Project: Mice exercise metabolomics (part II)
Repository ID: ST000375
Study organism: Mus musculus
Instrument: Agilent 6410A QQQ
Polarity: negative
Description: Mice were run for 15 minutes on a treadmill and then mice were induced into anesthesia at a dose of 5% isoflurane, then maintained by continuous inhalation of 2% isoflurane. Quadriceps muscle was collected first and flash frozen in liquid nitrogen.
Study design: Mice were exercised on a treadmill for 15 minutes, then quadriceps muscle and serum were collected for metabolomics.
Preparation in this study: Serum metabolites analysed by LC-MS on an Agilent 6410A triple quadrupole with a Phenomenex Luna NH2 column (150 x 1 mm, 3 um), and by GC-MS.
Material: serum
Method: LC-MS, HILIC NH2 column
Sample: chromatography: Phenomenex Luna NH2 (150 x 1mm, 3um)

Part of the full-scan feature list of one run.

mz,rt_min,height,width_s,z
485.986,19.54,4.6e3,9,1
408.017,19.54,4.4e3,10,1
581.980,19.56,6.7e3,8,1
158.929,19.56,4.9e3,9,-
255.239,19.66,4.9e3,8,1
207.077,19.67,5.8e3,5,-
312.911,19.69,3.5e3,42,-
207.073,19.72,5.8e3,10,-
175.046,19.74,1.0e4,10,1
247.047,19.74,4.1e3,11,-
247.044,19.76,4.7e3,8,-
208.938,19.82,1.7e4,10,-
154.953,19.82,7.6e3,42,-
233.928,19.82,3.8e3,11,-
232.928,19.84,2.1e4,10,-
255.236,19.84,4.6e3,28,-
286.915,19.86,1.3e4,33,-
210.939,19.89,8.0e3,9,-
288.914,19.89,6.5e3,18,-
234.925,19.89,3.2e3,36,1
175.050,19.91,9.6e3,10,-
258.928,19.91,5.4e3,11,-
207.076,19.96,6.1e3,10,-
191.024,19.97,1.6e4,23,-
322.936,20.01,4.8e3,5,-
338.993,20.02,1.9e5,9,1
345.013,20.02,1.1e4,10,-
184.991,20.02,3.9e3,5,-
360.976,20.04,1.6e4,5,1
398.960,20.04,1.0e4,8,1
458.926,20.04,5.3e3,6,1
172.961,20.14,1.5e4,7,-
208.938,20.14,1.5e4,7,-
850.130,20.14,7.5e3,12,1
288.913,20.14,5.9e3,6,1
424.564,20.14,3.2e3,11,2
232.928,20.16,1.8e4,8,1
210.935,20.16,7.2e3,8,1
336.902,20.17,4.8e3,32,-
322.936,20.22,3.3e3,8,1
597.976,20.26,7.1e3,6,1
207.076,20.26,5.8e3,8,-
362.055,20.26,4.8e3,11,1
442.022,20.27,4.2e5,10,1
464.003,20.27,1.7e4,10,1
519.999,20.27,1.7e4,8,1
499.980,20.27,4.3e3,10,1
907.023,20.27,3.6e3,7,1
885.042,20.29,2.0e4,8,1
158.928,20.32,3.4e3,10,-
928.052,20.34,5.6e3,10,1
808.121,20.36,1.0e6,8,1
403.558,20.36,2.8e5,8,2
830.102,20.36,4.7e4,10,1
832.075,20.36,2.0e4,9,1
433.542,20.36,1.7e4,10,2
850.077,20.36,1.6e4,8,1
665.043,20.36,1.4e4,8,1
134.049,20.36,1.2e4,12,1
728.154,20.36,5.2e3,10,1
846.075,20.36,5.0e3,9,1
332.019,20.36,3.6e3,6,-
254.700,20.36,3.3e3,6,-
776.075,20.37,1.7e4,9,1
472.530,20.37,6.8e3,12,2
414.549,20.37,6.4e3,12,2
387.535,20.37,4.6e3,10,2
673.065,20.37,4.5e3,8,1
910.041,20.37,4.1e3,11,1
408.019,20.37,3.4e3,10,1
511.520,20.39,5.0e3,11,2
760.080,20.41,8.7e3,8,1
758.065,20.42,6.0e3,8,1
338.995,20.44,5.9e3,27,-
175.047,20.54,1.1e4,40,-
210.937,20.54,7.0e3,20,-
636.018,20.56,4.8e3,8,-
382.554,20.57,5.8e3,26,2
766.110,20.59,1.2e4,17,1
638.034,20.61,4.5e3,90,-
208.939,20.66,1.5e4,20,-
258.927,20.66,5.7e3,8,-
154.951,20.69,8.7e3,42,1
312.913,20.69,3.6e3,19,1
255.237,20.74,4.5e3,34,-
191.022,20.76,5.5e3,9,1
233.928,20.76,3.6e3,20,-
414.543,20.77,5.2e3,10,1
312.910,20.77,3.4e3,9,-
286.914,20.79,1.2e4,9,1
232.927,20.81,1.9e4,9,-
172.962,20.81,1.7e4,40,-
426.025,20.81,7.4e3,10,-
247.045,20.82,4.0e3,12,-
184.990,20.89,9.9e3,6,-
208.939,20.97,1.6e4,48,-
286.917,21.11,1.3e4,39,-
233.929,21.14,4.0e3,47,-
210.936,21.17,7.3e3,47,-
288.914,21.17,6.3e3,45,-
406.547,21.27,1.1e4,8,2
814.094,21.27,3.3e3,9,1
175.047,21.34,1.1e4,50,-
312.912,21.34,4.3e3,49,1
210.939,21.39,7.3e3,8,-
175.050,21.42,1.0e4,8,-
172.962,21.44,1.9e4,48,-
258.925,21.44,6.8e3,50,1
154.952,21.46,9.9e3,50,-
207.077,21.47,6.7e3,8,-
258.928,21.47,6.4e3,11,-
288.917,21.47,5.7e3,8,-
136.941,21.51,3.4e3,81,-
312.909,21.52,3.9e3,12,-
234.926,21.52,3.2e3,22,-
255.237,21.59,4.1e3,48,1
207.073,21.62,6.8e3,83,-
292.897,21.66,3.9e3,57,-
158.932,21.66,3.6e3,13,-
505.993,21.67,2.9e5,11,1
426.027,21.67,2.0e4,13,1
565.957,21.67,6.2e3,11,1
527.973,21.69,2.6e4,13,1
547.948,21.69,6.9e3,10,1
661.947,21.69,4.0e3,8,1
408.016,21.69,3.2e3,12,1
474.848,21.74,3.2e3,26,1
207.076,21.81,6.8e3,23,-
247.046,21.92,4.1e3,43,1
210.937,21.94,7.8e3,39,-
312.914,21.99,5.0e3,49,-
233.931,22.02,3.8e3,30,-
247.045,22.11,4.3e3,11,-
330.924,22.11,3.2e3,76,-
207.071,22.14,6.9e3,10,-
288.911,22.14,5.2e3,10,-
258.923,22.17,8.1e3,18,-
172.961,22.21,2.1e4,18,1
234.926,22.21,3.3e3,26,-
232.929,22.26,2.2e4,42,-
208.938,22.26,1.6e4,18,-
207.074,22.26,6.9e3,15,-
136.942,22.26,3.2e3,28,-
312.910,22.27,4.7e3,18,-
247.048,22.29,4.1e3,21,-
232.933,22.32,2.1e4,13,-
286.917,22.32,1.2e4,41,-
258.928,22.32,7.9e3,26,-
172.966,22.34,2.1e4,13,-
208.942,22.34,1.5e4,13,-
336.904,22.34,6.9e3,123,-
233.932,22.34,3.4e3,15,-
207.078,22.41,6.8e3,13,-
521.988,22.49,2.0e5,12,1
336.901,22.49,6.5e3,10,-
581.953,22.49,6.0e3,11,1
136.940,22.49,3.4e3,10,-
255.236,22.49,3.3e3,10,1
543.967,22.51,1.9e4,14,1
442.021,22.51,1.6e4,15,1
175.046,22.54,1.1e4,10,1
247.045,22.56,3.5e3,4,-
258.925,22.57,7.1e3,4,-
396.869,22.57,4.3e3,127,-
255.241,22.64,3.8e3,8,-
292.896,22.67,3.4e3,97,-
288.919,22.72,5.7e3,10,-
207.075,22.76,7.5e3,41,1
175.048,22.86,1.2e4,13,1
255.239,22.86,4.0e3,24,-
234.930,22.91,3.2e3,27,-
208.940,22.97,1.6e4,41,-
172.963,23.02,2.4e4,23,-
210.938,23.06,6.6e3,41,-
255.236,23.12,3.6e3,11,1
330.925,23.17,3.6e3,70,-
258.923,23.21,8.5e3,11,-
288.912,23.21,5.6e3,14,-
234.927,23.21,3.2e3,15,-
258.927,23.22,9.3e3,44,-
247.047,23.22,4.4e3,57,-
232.931,23.26,2.2e4,51,-
233.930,23.26,3.7e3,44,-
288.916,23.37,5.7e3,54,1
136.942,23.41,4.3e3,51,-
173.963,23.47,3.2e3,25,-
136.941,23.56,4.3e3,38,-
175.048,23.57,1.4e4,57,-
232.929,23.59,2.1e4,16,-
247.044,23.62,4.6e3,21,-
396.869,23.72,4.1e3,59,-
255.238,23.74,4.1e3,59,-
172.962,23.76,2.7e4,43,-
288.913,23.77,6.1e3,44,-
234.927,23.77,3.3e3,44,-
233.928,23.84,3.7e3,33,-
258.925,23.91,9.7e3,27,-
175.048,23.92,1.3e4,17,-
207.073,23.96,8.3e3,43,1
208.939,24.06,1.5e4,43,1
154.951,24.06,1.5e4,43,-
312.912,24.06,5.8e3,92,-
980.017,24.12,7.3e4,136,-
955.973,24.12,2.5e4,388,-
957.971,24.12,8.3e3,387,-
330.922,24.12,3.6e3,31,-
119.035,24.14,4.3e3,35,-
247.053,24.26,4.4e3,14,-
247.047,24.29,4.7e3,27,-
286.920,24.31,1.2e4,8,1
312.916,24.32,5.2e3,8,1
233.929,24.32,3.7e3,30,-
330.927,24.34,3.6e3,8,-
210.937,24.41,6.9e3,30,-
255.237,24.42,3.2e3,7,-
292.895,24.46,3.5e3,30,-
286.916,24.47,1.2e4,30,-
207.074,24.47,8.8e3,32,-
330.922,24.49,3.5e3,9,-
154.952,24.52,1.4e4,30,-
258.926,24.52,9.8e3,32,-
232.930,24.54,2.1e4,32,-
288.914,24.54,5.7e3,30,-
330.926,24.57,4.2e3,13,-
136.941,24.62,4.6e3,32,1
601.953,24.67,5.7e3,15,1
175.048,24.69,1.4e4,32,-
172.962,24.71,2.8e4,32,-
247.045,24.74,4.9e3,15,-
330.922,24.74,3.6e3,17,-
336.903,24.76,8.1e3,32,-
286.919,24.81,1.2e4,10,-
175.051,24.86,1.4e4,10,1
210.940,24.86,6.6e3,10,-
336.905,24.87,8.7e3,43,-
207.077,24.87,8.3e3,10,-
232.930,24.89,2.1e4,26,1
288.918,24.89,6.0e3,10,-
208.942,24.91,1.5e4,10,-
173.965,24.91,3.8e3,23,-
154.952,24.94,1.5e4,15,1
247.046,24.94,5.4e3,26,-
172.962,24.97,2.6e4,5,-
175.048,24.97,1.5e4,23,-
233.928,24.97,3.3e3,5,-
286.916,25.01,1.2e4,23,-
396.870,25.01,3.9e3,67,-
292.897,25.06,3.2e3,33,-
136.943,25.09,4.2e3,17,-
258.928,25.12,9.3e3,16,-
210.937,25.17,7.5e3,23,-
288.915,25.17,5.4e3,24,-
233.929,25.17,3.3e3,8,-
966.001,25.24,8.2e3,278,-
207.076,25.26,8.9e3,17,1
208.945,25.29,1.6e4,9,1
154.957,25.29,1.5e4,9,-
175.053,25.32,1.4e4,9,-
312.919,25.34,5.0e3,12,-
172.968,25.36,2.7e4,12,-
286.922,25.36,1.2e4,12,-
173.967,25.42,3.3e3,14,-
208.940,25.46,1.6e4,7,-
233.929,25.47,3.5e3,23,-
312.914,25.49,5.7e3,6,1
154.951,25.52,1.5e4,18,-
173.961,25.52,3.2e3,17,-
172.961,25.54,2.7e4,10,-
136.940,25.54,4.1e3,18,-
175.047,25.56,1.6e4,10,-
255.238,25.56,3.8e3,14,-
292.894,25.62,3.2e3,6,-
288.912,25.64,5.6e3,10,-
210.935,25.66,7.0e3,10,-
247.046,25.66,5.0e3,18,-
396.870,25.72,3.5e3,37,1
292.901,25.74,3.3e3,6,-
396.875,25.81,3.4e3,11,-
210.938,25.84,7.3e3,21,-
330.924,25.84,4.0e3,77,-
173.963,25.84,3.2e3,18,-
175.049,25.87,1.6e4,22,-
312.913,25.89,5.4e3,25,-
154.953,25.92,1.6e4,22,-
286.916,25.94,1.2e4,37,-
234.927,26.01,3.3e3,7,-
247.046,26.02,5.0e3,12,-
172.963,26.06,2.8e4,18,-
288.914,26.06,6.0e3,18,-
154.956,26.09,1.5e4,12,-
247.051,26.09,5.6e3,10,-
136.945,26.09,4.2e3,13,-
210.941,26.11,7.4e3,10,-
312.917,26.11,5.6e3,11,-
288.919,26.11,5.0e3,7,-
232.934,26.12,2.0e4,10,-
286.922,26.12,1.1e4,24,-
258.930,26.12,9.3e3,14,-
336.904,26.16,8.2e3,30,-
172.963,26.19,2.7e4,11,-
247.047,26.19,5.2e3,11,-
173.963,26.26,3.5e3,22,-
233.929,26.29,3.8e3,11,-
232.931,26.32,2.2e4,17,-
336.904,26.36,7.7e3,44,-
208.943,26.39,1.7e4,14,-
312.917,26.39,5.4e3,6,-
233.933,26.39,3.9e3,32,-
312.913,26.49,5.5e3,5,-
288.915,26.51,5.6e3,30,-
330.926,26.51,4.2e3,57,-
232.934,26.52,2.1e4,8,-
207.079,26.52,9.8e3,12,1
175.052,26.54,1.5e4,14,-
136.945,26.54,4.2e3,5,-
255.238,26.56,3.8e3,30,-
286.917,26.59,1.2e4,30,-
312.915,26.61,5.0e3,40,-
234.929,26.64,3.5e3,4,-
232.931,26.71,2.2e4,180,-
292.898,26.71,3.3e3,96,1
233.931,26.74,3.9e3,143,-
172.965,26.76,3.4e4,45,-
173.965,26.76,3.8e3,34,-
154.955,26.79,1.8e4,46,-
258.927,26.81,8.0e3,18,-
136.944,26.81,4.7e3,45,-
257.827,26.81,3.2e3,44,-
207.078,26.86,1.3e4,15,-
174.964,26.87,3.4e3,75,-
234.931,26.92,3.4e3,18,-
487.290,26.94,4.5e3,53,1
235.189,26.94,3.4e3,41,-
433.302,26.96,3.2e3,41,-
265.156,27.06,6.2e3,7,-
208.941,27.07,2.1e4,180,-
255.241,27.07,9.3e3,24,1
258.930,27.07,4.4e3,16,-
234.930,27.07,3.3e3,24,-
248.981,27.12,2.4e4,22,1
249.043,27.12,5.8e3,122,-
283.270,27.14,3.9e3,162,-
210.939,27.21,9.6e3,132,-
247.049,27.22,9.4e3,38,1
288.915,27.24,6.8e3,159,-
258.927,27.31,4.4e3,144,-
234.929,27.36,3.4e3,16,-
286.918,27.39,1.3e4,179,-
234.930,27.71,3.5e3,28,-
207.073,28.07,1.5e4,8,-
172.961,28.07,1.4e4,8,-
286.915,28.07,1.1e4,10,-
285.105,28.27,3.7e3,63,-
194.912,28.34,3.3e3,98,-
175.050,28.41,2.3e4,113,-
207.077,28.49,1.5e4,9,-
286.915,28.52,9.4e3,10,-
172.962,28.67,1.2e4,46,-
248.977,28.72,3.7e3,26,-
255.239,28.92,7.6e3,121,-
157.127,28.97,3.5e3,35,-
285.105,29.17,3.7e3,48,-
247.046,29.19,1.2e4,46,-
255.239,29.27,7.6e3,10,-
176.050,29.37,3.6e3,73,-
172.962,29.41,1.0e4,26,-
955.973,29.42,3.0e4,124,-
805.988,29.42,7.8e3,149,-
207.075,29.44,1.7e4,158,-
210.936,29.44,6.7e3,26,-
175.047,29.47,2.5e4,73,-
247.046,29.54,1.3e4,26,1
288.913,29.59,4.2e3,15,-
248.977,29.62,5.0e3,54,-
261.062,29.62,3.6e3,161,-
980.017,29.64,6.3e4,325,1
176.056,29.69,3.5e3,6,-
207.081,29.71,1.8e4,5,-
247.052,29.71,1.2e4,6,1
210.943,29.71,6.0e3,6,-
232.936,29.72,1.2e4,5,-
248.984,29.72,5.4e3,6,-
286.923,29.74,7.7e3,6,1
154.958,29.74,5.3e3,6,-
288.912,29.81,3.7e3,6,-
255.237,29.84,8.1e3,76,-
232.929,29.87,1.2e4,104,-
286.916,29.94,8.0e3,80,-
285.105,30.01,3.9e3,28,-
175.048,30.02,2.5e4,80,1
154.952,30.06,4.9e3,80,-
288.914,30.09,4.2e3,105,-
207.074,30.11,1.7e4,80,-
208.939,30.12,1.3e4,57,-
210.937,30.12,6.5e3,80,-
283.268,30.12,4.1e3,191,-
285.107,30.24,3.4e3,10,-
249.042,30.61,5.9e3,80,-
208.938,30.72,1.3e4,26,-
285.105,30.87,3.9e3,51,-
